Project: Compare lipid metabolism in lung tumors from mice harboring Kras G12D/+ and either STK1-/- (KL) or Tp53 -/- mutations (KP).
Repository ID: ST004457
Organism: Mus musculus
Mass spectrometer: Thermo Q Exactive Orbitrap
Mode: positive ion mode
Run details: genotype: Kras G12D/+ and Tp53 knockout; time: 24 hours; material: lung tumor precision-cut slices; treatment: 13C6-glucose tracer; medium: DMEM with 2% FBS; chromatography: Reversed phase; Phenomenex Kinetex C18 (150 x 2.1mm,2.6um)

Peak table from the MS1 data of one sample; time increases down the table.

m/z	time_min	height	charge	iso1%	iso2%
1570.177	12.38	3.5e6	1	102	-
823.644	12.38	2.2e6	1	82	-
1602.145	12.38	2.1e6	1	131	75
1585.102	12.38	1.6e6	-	-	-
704.558	12.38	1.5e6	-	-	-
1526.113	12.38	1.4e6	-	-	-
552.534	12.38	1.3e6	-	-	-
1530.133	12.38	1.3e6	1	73	-
1584.100	12.38	8.2e5	-	-	-
826.654	12.38	7.6e5	-	-	-
682.597	12.38	7.6e5	-	-	-
832.582	12.39	2.9e6	1	56	-
1603.217	12.39	2.4e6	-	-	-
1583.163	12.39	2.1e6	1	43	-
818.626	12.39	1.6e6	1	81	-
1311.850	12.39	1.6e6	1	66	41
1534.173	12.39	1.4e6	-	-	-
1520.099	12.39	1.0e6	1	96	-
778.565	12.39	9.9e5	-	-	-
883.795	12.39	7.8e5	-	-	-
815.775	12.39	7.8e5	-	-	-
1620.193	12.40	4.3e6	1	125	77
799.643	12.40	3.1e6	-	-	-
1560.096	12.40	2.3e6	1	113	66
822.640	12.40	1.8e6	-	-	-
821.637	12.40	1.3e6	-	-	-
1492.073	12.40	1.2e6	1	121	-
1563.151	12.40	9.0e5	-	-	-
754.604	12.40	7.0e5	-	-	-
1541.161	12.40	6.7e5	-	-	-
795.629	12.41	2.1e6	-	-	-
1502.114	12.41	1.7e6	1	72	-
1578.145	12.42	5.7e6	1	101	58
780.590	12.42	5.5e6	1	49	-
796.633	12.42	2.3e6	-	-	-
817.622	12.42	2.2e6	-	-	-
860.615	12.42	1.6e6	-	-	-
825.650	12.42	1.6e6	-	-	-
1535.184	12.42	1.5e6	1	88	96
1337.866	12.43	3.0e6	1	73	-
801.650	12.43	2.8e6	1	60	70
798.640	12.43	2.6e6	-	-	-
797.637	12.43	2.6e6	-	-	-
800.646	12.43	2.4e6	-	-	-
723.589	12.43	2.3e6	-	-	-
1494.087	12.43	2.3e6	1	80	-
1444.109	12.43	1.7e6	1	58	-
753.600	12.43	1.7e6	-	-	-
609.519	12.43	1.0e6	-	-	-
606.509	12.43	1.0e6	-	-	-
1540.204	12.43	8.7e5	-	-	-
776.579	12.43	8.6e5	-	-	-
1572.191	12.44	6.4e6	1	102	73
627.534	12.44	5.2e6	1	43	13
1512.096	12.44	5.1e6	1	115	72
603.534	12.44	3.3e6	-	-	-
1466.146	12.44	2.5e6	1	74	54
1511.197	12.44	2.3e6	-	-	-
1534.158	12.44	1.6e6	-	-	-
1553.170	12.44	1.4e6	-	-	-
1507.094	12.44	1.1e6	-	-	-
1449.189	12.44	1.0e6	-	-	-
819.572	12.44	7.4e5	-	-	-
732.620	12.45	4.6e6	-	-	-
790.535	12.45	3.3e6	1	40	-
778.572	12.45	1.4e6	1	57	-
1488.173	12.45	1.1e6	1	117	53
1515.203	12.45	1.0e6	-	-	-
1513.193	12.45	7.8e5	-	-	-
1452.136	12.45	7.4e6	1	95	-
740.557	12.45	7.2e6	-	-	-
1478.152	12.45	4.0e6	1	97	72
1495.147	12.45	2.8e6	-	-	-
1456.153	12.45	2.7e6	-	-	-
774.573	12.45	1.7e6	-	-	-
1442.093	12.45	1.3e6	-	-	-
757.594	12.45	1.3e6	-	-	-
777.582	12.45	7.5e5	-	-	-
1462.119	12.46	7.0e6	1	81	-
1533.151	12.46	2.0e6	-	-	-
1445.174	12.46	1.4e6	1	100	95
512.197	12.46	1.2e6	-	-	-
903.036	12.46	1.1e6	-	-	-
1420.072	12.46	9.8e5	1	87	-
830.007	12.46	8.3e5	2	135	-
861.619	12.46	7.7e5	-	-	-
812.661	12.47	2.5e6	-	-	-
773.614	12.47	1.3e6	-	-	-
1339.872	12.47	1.1e6	-	-	-
1450.195	12.47	1.0e6	-	-	-
603.516	12.47	9.7e5	-	-	-
818.569	12.47	8.9e5	-	-	-
1516.205	12.47	7.1e5	1	108	-
606.544	12.47	6.8e5	-	-	-
728.559	12.48	5.3e6	1	67	-
756.590	12.48	2.2e6	-	-	-
604.537	12.48	1.6e6	-	-	-
1514.197	12.48	1.1e6	-	-	-
1444.071	12.48	9.7e5	1	112	-
886.631	12.48	8.7e5	-	-	-
